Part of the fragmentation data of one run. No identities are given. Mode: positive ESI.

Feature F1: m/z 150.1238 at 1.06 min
strong (>30%): 150.1275 135.1033 134.0974 106.0633
medium (5-30%): 136.1095 134.9404 134.8895 134.1209 132.0821 122.0978 122.0187 121.0818 120.0807 119.0798 107.0719 105.0690 94.0680
weak (<5%): 117.9078

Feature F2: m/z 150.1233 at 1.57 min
strong (>30%): 135.1037 134.0960 120.0816
medium (5-30%): 148.1243 136.1055 136.0128 121.0809 107.0719 107.0554 106.0734 102.0277 93.0707 91.0534
weak (<5%): 89.0298

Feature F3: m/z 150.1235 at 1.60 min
strong (>30%): 135.1039 134.0964
medium (5-30%): 137.9764 136.1072 120.0813 119.0775 116.0694 108.0813 106.9628 106.0673 104.0052 103.0575 94.0853
weak (<5%): 140.9424

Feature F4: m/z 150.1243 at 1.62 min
strong (>30%): 135.1049 134.0970
medium (5-30%): 150.1271 137.1058 136.1799 136.1045 134.9403 122.0185 121.0816 120.0829 119.0753 116.9322 115.0532 109.0892 108.0875 107.0863 104.0458

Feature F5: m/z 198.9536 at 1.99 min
strong (>30%): 176.9818 174.9744 158.9701 156.9633 140.9584 138.9541 122.9453
medium (5-30%): 194.9837 192.9825 181.9319 180.9481 177.9888 168.9595 163.9400 162.9426 157.0723 154.9569 152.9521 150.8742 141.1694 134.9473 132.9068 120.9539 116.9309 114.9530 109.1038

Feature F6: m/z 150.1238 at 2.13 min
strong (>30%): 135.1041 134.0971
medium (5-30%): 138.9369 136.1070 134.9430 122.0827 122.0255 120.0806 119.0822 117.0665 116.9318 108.0795 95.0726 94.0662 93.0748
weak (<5%): 137.1622

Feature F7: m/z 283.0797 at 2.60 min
strong (>30%): 136.0625
medium (5-30%): 281.1245 269.9233 263.9039 262.8909 244.9414 242.9428 242.9149 241.0450 236.8979 235.8974 235.0941 234.9355 227.8999 226.9125 218.8875 214.9190 213.0384 206.0897 200.8861 195.1758 187.1662 186.9375 180.0073 179.0633 147.0006 137.0686 131.0004 130.0500 129.1415 121.1017 119.0887 119.0365 117.0710 109.0520 102.0943

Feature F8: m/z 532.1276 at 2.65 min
strong (>30%): 112.0522
medium (5-30%): 517.0823 513.1572 508.0710 470.7993 461.8091 438.7742 437.9825 423.8747 390.9031 389.0089 384.3714 375.2956 366.9837 364.9355 345.8334 333.1612 331.2170 323.0642 308.9109 219.0202 212.8324 208.0802 171.0149 112.8928

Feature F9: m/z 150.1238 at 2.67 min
strong (>30%): 135.1046 134.0976 120.0819
medium (5-30%): 150.1246 143.8208 136.1088 134.9416 121.0841 119.0708 117.0580 116.9289 116.0653 107.0866 107.0722 106.0621 100.9533 94.0778 93.0671
weak (<5%): 136.9757 52.9156

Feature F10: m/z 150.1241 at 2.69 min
strong (>30%): 135.1039 134.0962 120.0820
medium (5-30%): 150.1281 139.1620 136.1067 133.0928 131.0845 121.0775 117.0579 116.9309 108.0773 107.0721 96.0784 94.0739 91.0525
weak (<5%): 136.8242

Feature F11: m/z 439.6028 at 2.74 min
strong (>30%): 332.0699 216.0914 136.0629
medium (5-30%): 435.0055 431.8152 420.2114 406.1304 404.7119 393.7255 384.7929 384.2271 380.0217 373.0859 361.9269 340.8001 339.9063 333.9972 314.0635 296.6733 288.1993 288.1216 281.0113 279.0797 278.1330 276.0128 269.9202 254.1272 253.1447 227.1035 201.1345 179.0102 161.0598 152.0586 147.0803 143.1154 119.0366

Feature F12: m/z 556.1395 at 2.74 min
strong (>30%): 136.0620
medium (5-30%): 547.2930 514.2713 512.9138 449.8528 440.8359 426.0778 421.1788 407.8689 390.8795 382.8629 381.0699 352.1686 341.1382 333.0740 330.1386 323.0642 313.1120 304.1271 273.1504 260.0785 247.0934 225.0847 216.0878 207.0939 207.0738 202.9790 186.0870 185.1001 152.0575 138.1055 137.0667 136.0318 127.0446
weak (<5%): 539.9940 444.7935

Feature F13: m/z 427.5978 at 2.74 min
strong (>30%): 136.0617 112.0492
medium (5-30%): 425.9258 401.1725 399.1859 374.9911 361.9004 359.6588 353.3423 352.9571 336.1538 332.0767 326.0615 324.9054 324.6615 323.1214 318.9424 292.1420 281.0513 251.0970 244.1325 240.0914 233.1333 227.0686 216.1434 216.0886 211.1170 187.9240 187.1310 168.1150 144.1051 143.1177 137.0624 129.1077 116.0698 99.0785

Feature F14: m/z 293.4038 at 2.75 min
strong (>30%): 136.0617
medium (5-30%): 278.9068 276.1716 275.2364 260.9232 253.1669 248.0223 240.1376 239.1364 235.1157 234.1280 228.9528 228.8835 225.0220 219.0791 217.0894 212.9834 209.0546 191.9448 177.0187 170.9316 169.1358 152.0548 147.0779 141.0444 136.1502 134.9399 133.9968 133.0746 129.1009 123.0765 120.0811 119.9569 113.0726 109.0521 97.9920

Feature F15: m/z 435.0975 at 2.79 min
strong (>30%): 136.0616
medium (5-30%): 424.7481 412.0508 394.8748 389.0318 359.1903 352.0149 349.2387 347.8565 338.1814 316.9369 315.8360 314.3840 310.9705 306.1046 304.2064 298.1967 265.0783 257.1528 251.1313 233.1815 230.1525 225.1888 225.0962 225.0664 216.0915 201.1257 170.1360 170.0322 161.0582 156.1086 137.0665 127.0454 120.0831 119.0343 110.0706

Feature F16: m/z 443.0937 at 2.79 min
strong (>30%): 152.0585 128.0468
medium (5-30%): 441.1277 440.7224 422.2407 411.7680 408.4713 401.0761 390.1985 385.8900 381.2285 376.1977 375.0945 357.3709 356.2055 352.3697 343.8741 343.0222 330.8326 316.0659 306.8919 273.9070 249.1609 215.1406 211.1427 190.1427 171.1135 159.1042 154.9669 153.0553 143.1175 137.1340 137.0660 136.0622 131.0777 129.1062

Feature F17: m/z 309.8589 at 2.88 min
strong (>30%): 257.1940 249.1127 226.1551 199.1811 129.1022 127.0893
medium (5-30%): 303.1934 290.7114 284.1725 268.2061 264.0990 260.1039 258.2073 258.1477 250.8603 242.8931 241.1778 239.9216 231.1026 230.9383 225.0904 210.1406 208.1461 207.1020 206.1409 200.1899 198.1256 185.1270 184.1076 179.0712 174.9224 154.1258 149.0563 137.0968 103.0618 100.0973

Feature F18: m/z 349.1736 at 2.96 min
strong (>30%): 329.1413 315.0518 314.1658 302.1763 289.1157 267.2296 252.0219 245.1472 244.0268 241.9390 233.0969 231.1200 224.0230 212.1361 210.1091 196.0751 182.0397 181.0637 179.9861 177.0929 157.0627 156.0741 151.0750 149.0734 145.0192 143.1201 136.9339 136.0736 130.1068 130.0546 129.1009 128.0380 122.0673 114.0418 112.0886 110.0730

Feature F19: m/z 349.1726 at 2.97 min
strong (>30%): 346.7515 328.2029 327.1330 318.1215 316.1263 309.0365 306.0978 295.1187 290.1111 272.0691 254.1174 248.9663 235.1185 225.1651 224.9561 224.9113 218.8639 215.1144 213.1371 209.9329 208.9508 205.0766 199.0623 197.1157 182.0422 181.0661 174.0601 174.0076 163.9070 152.9963 152.0574 138.1310 129.1007 128.0424 127.0377 120.0418

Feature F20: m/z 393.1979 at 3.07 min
strong (>30%): 357.1981 351.1494 320.1124 313.9081 312.3867 300.1383 293.1206 286.8762 279.1226 277.1445 276.2143 271.0590 266.1502 265.9490 262.1943 260.9133 255.9131 240.9121 231.8737 226.1546 218.0873 208.9652 207.0851 205.0482 199.1129 199.0652 197.1027 195.0979 194.9090 187.1035 156.0739 156.0565 144.0643 129.1040 126.0974 120.0822

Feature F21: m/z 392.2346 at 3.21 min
strong (>30%): 382.3411 371.2326 362.7191 362.1955 344.7127 344.2249 343.7167 335.2113 334.7133 332.6925 320.7131 318.1841 317.6970 306.7022 306.1745 298.6810 298.1852 296.1865 288.0794 284.0854 278.8900 274.1564 253.1648 241.1624 235.1399 218.1462 217.0863 214.0126 202.0648 172.0993 167.0689 162.0904 157.1337 154.0616 149.0254 144.1050

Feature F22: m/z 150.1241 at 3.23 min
strong (>30%): 135.1050 134.0977 120.0801
medium (5-30%): 148.1150 138.0986 136.1063 135.8251 135.1371 118.0787 107.0701 106.0798 106.0634 105.0533 104.0074 94.0621 47.0588

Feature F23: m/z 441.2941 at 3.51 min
strong (>30%): 213.1621 185.1658 116.0698
medium (5-30%): 439.1995 439.1577 423.7231 401.1645 399.2216 386.2035 384.2622 384.1997 381.2150 364.1983 361.3592 352.8337 348.2024 303.0556 302.8720 271.0658 269.1295 253.9274 249.0200 233.0725 214.1592 199.8917 199.0794 195.0926 188.1041 186.1684 168.0866 155.0059 130.0886 125.0182 122.0717 121.0755 117.0797

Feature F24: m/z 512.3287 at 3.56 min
strong (>30%): 285.2021 284.1966 239.1732 171.1149 143.1191 116.0710
medium (5-30%): 483.8643 421.8444 398.2834 390.0493 384.9721 339.9699 326.2518 325.1742 322.9780 307.1607 287.1392 286.7043 262.0880 250.9486 240.1846 229.1582 227.1720 223.1836 214.1610 211.1891 210.1406 201.1033 199.1907 187.1090 181.1010 177.0874 172.1179 129.1041 124.0431 120.0789

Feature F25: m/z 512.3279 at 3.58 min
strong (>30%): 284.1960 239.1742 229.1552 171.1146
medium (5-30%): 510.2351 458.7133 409.8041 404.6676 385.1607 357.4201 354.2479 315.3908 315.1717 303.1559 285.0186 268.1671 240.0943 229.0731 227.1780 226.1607 226.1218 213.1622 211.1140 201.0441 200.1871 199.1779 185.1302 173.1188 172.1137 169.1383 169.0632 143.1190 120.0811 117.0710 116.0708 98.0609

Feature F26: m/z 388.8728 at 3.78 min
strong (>30%): 159.0923 120.0815 115.0879
medium (5-30%): 355.1064 340.6824 340.1500 333.1429 326.1800 320.3049 315.2001 309.1102 287.1427 263.1363 261.8755 255.1243 252.9357 248.1225 221.0807 218.1609 217.0336 213.8933 197.9353 171.0330 170.0643 151.0383 149.0239 144.0764 137.1016 134.9430 132.1029 132.0778 129.0217 128.0807 122.0280 121.0835 96.1078

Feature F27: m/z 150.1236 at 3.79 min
strong (>30%): 135.1044 134.0956
medium (5-30%): 136.1088 134.9360 132.0777 121.0820 120.0805 119.0714 118.9302 118.0640 116.9827 116.9305 115.0492 109.9872 108.0795 107.0729 106.0716
weak (<5%): 108.9066

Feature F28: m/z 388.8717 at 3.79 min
strong (>30%): 159.0894 122.0245 120.0815
medium (5-30%): 387.1980 365.1595 356.1458 351.2031 336.8654 333.8878 325.9211 324.1810 306.1543 305.0160 298.0664 297.1394 293.6779 286.1689 285.8525 285.2270 279.1892 277.1196 269.2110 229.0791 219.0937 209.1638 176.0878 175.0865 170.0619 167.0714 158.0635 152.1556 149.0271 147.0947 144.0644 135.0493 107.9657

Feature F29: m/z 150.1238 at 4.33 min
strong (>30%): 135.1056 134.0973 120.0814
medium (5-30%): 136.1095 122.0936 104.0583 93.0671
weak (<5%): 148.1078 137.1109 135.0262 134.9784 124.0143 121.0864 119.0604 118.0658 117.0559 115.1175 109.0812

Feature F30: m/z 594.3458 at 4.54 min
strong (>30%): 577.3680 576.3491 559.3488 558.3425
medium (5-30%): 578.3560 577.0453 531.7792 498.3117 480.3205 465.7558 461.1844 454.4013 419.1631 403.1356 398.8396 397.6957 365.1480 351.0487 349.1905 325.1813 321.1601 306.1604 293.1425 291.1526 277.1080 263.0780 234.1247 233.0753 184.0697 160.0269 146.9861 141.0892 133.0836 124.0874 123.0807 104.1052

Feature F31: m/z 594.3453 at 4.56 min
strong (>30%): 577.3536 576.3493
medium (5-30%): 576.9692 561.3383 560.3449 559.3533 559.3404 558.3439 522.3130 515.7750 504.9713 504.3677 480.3426 480.2929 469.8323 455.8748 446.2802 434.9263 427.8376 403.0598 397.1841 382.2321 381.1590 293.0575 291.1154 283.1135 251.1126 236.0961 223.0975 197.1130 184.0730 181.0823 178.1099 161.0937 132.1013 104.1067

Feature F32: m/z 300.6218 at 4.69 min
strong (>30%): 281.1947 264.1395 262.1413 253.1385 253.1129 251.1190 244.1299 233.9300 229.8781 224.1214 223.1004 222.1384 213.1343 205.1052 204.0947 197.1102 191.0799 184.0725 166.9377 159.1194 158.0743 135.1164 132.0640 117.0732 109.0999 107.0825

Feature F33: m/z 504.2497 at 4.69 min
strong (>30%): 488.2988 487.2639 486.2624 486.2486 468.2400 460.3174 447.2098 444.2771 439.7082 427.1627 398.0691 389.2050 386.2581 353.1962 345.1674 342.1901 341.1879 321.0961 297.1360 257.1691 256.9553 255.1401 245.1066 222.1651 215.0854 213.1633 207.1052 206.1669 200.0492 190.1046 181.0930 179.1379 152.0672 143.0819 137.0549 121.1083

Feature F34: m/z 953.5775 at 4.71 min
strong (>30%): 489.3013 488.2980
medium (5-30%): 953.5684 843.4815 838.1263 817.2003 814.2900 788.7618 782.7871 779.2276 744.6055 731.1125 711.3113 674.2391 654.2107 583.2670 577.2745 565.2642 510.2886 506.3043 490.3070 485.7921 467.3251 467.2041 466.3055 457.2138 439.2196 436.2675 431.3349 413.2879 412.2751 407.1772 365.1820 276.0421 237.1030 193.0849

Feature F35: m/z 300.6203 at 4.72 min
strong (>30%): 281.0842 253.1427 252.1194 244.1342 243.1055 243.0263 227.0292 218.0607 212.9133 210.0827 203.9495 201.0862 197.9099 190.0769 189.1315 178.1323 177.0714 155.0040 133.0974 125.9833 113.0597 109.1008 108.0877

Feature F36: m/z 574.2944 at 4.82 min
strong (>30%): 184.0734
medium (5-30%): 574.2984 571.3424 558.1006 509.9882 450.2580 443.3926 440.2552 436.3720 397.1843 390.4232 390.2344 379.2306 379.0872 376.9282 363.1697 333.1721 329.1701 319.0880 308.9109 303.1456 290.9865 281.8793 278.8536 277.1315 274.9096 254.1240 217.0454 209.0747 197.1131 182.0827 181.0824 165.1299 106.0451 104.1062 98.9735

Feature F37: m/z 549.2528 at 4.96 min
strong (>30%): 541.1685 532.3023 508.8196 501.2256 474.4242 470.8806 444.8599 421.7420 419.1508 410.8680 403.2073 399.4676 387.1813 367.1204 341.1450 321.1564 307.1570 301.0421 281.1310 277.1013 267.0632 265.8645 259.1417 250.1074 239.1299 239.0837 231.1439 229.1482 213.1573 202.0639 199.0819 187.1198 185.0890 184.0724 181.9884 155.0734

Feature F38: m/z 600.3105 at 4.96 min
strong (>30%): 184.0750
medium (5-30%): 597.3568 597.2741 523.2908 516.0276 473.2527 469.2928 467.3633 434.1501 433.2011 408.2180 399.2409 392.8645 390.9222 388.8905 344.0919 318.2137 315.1149 314.0948 292.2266 273.1237 239.1206 224.1061 201.1257 195.1173 185.0739 177.1297 167.1073 158.9666 157.0948 154.0886 151.1115 145.1028 109.0644 107.9657 104.1096

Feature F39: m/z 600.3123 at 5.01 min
strong (>30%): 184.0738
medium (5-30%): 600.3082 583.3293 543.1018 498.2192 497.9749 493.1327 479.4232 424.2150 406.1667 405.1886 366.1684 360.1837 359.0968 315.9215 297.0746 295.1431 288.9466 277.1946 258.2204 257.9167 257.2204 255.1658 205.0411 199.0065 195.1066 195.0565 186.0654 185.0839 184.1807 151.1167 135.0703 128.0313 125.0029 111.0858 104.1089

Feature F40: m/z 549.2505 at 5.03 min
strong (>30%): 547.2453 505.2487 492.8141 477.1769 451.4834 437.1747 421.2440 415.8493 413.1792 401.1165 399.2095 399.1539 395.1205 393.0424 387.2216 385.2028 384.0475 377.2333 375.3070 358.1342 349.2428 339.1780 335.1920 329.1448 328.0373 317.9230 253.1604 246.1328 217.1551 202.0754 193.0851 187.1581 179.1432 163.1513 107.9678 105.0350

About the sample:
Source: Acropora yongei
Acquired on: maXis
Preparation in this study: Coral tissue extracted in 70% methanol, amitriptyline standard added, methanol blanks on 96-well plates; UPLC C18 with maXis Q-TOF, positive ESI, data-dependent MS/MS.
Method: C18 UPLC, positive ESI, maXis Q-TOF
Extract: 70% methanol
Material: coral tissue extract
Project: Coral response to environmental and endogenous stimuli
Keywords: coral, bleaching, growth, ontogeny
MassIVE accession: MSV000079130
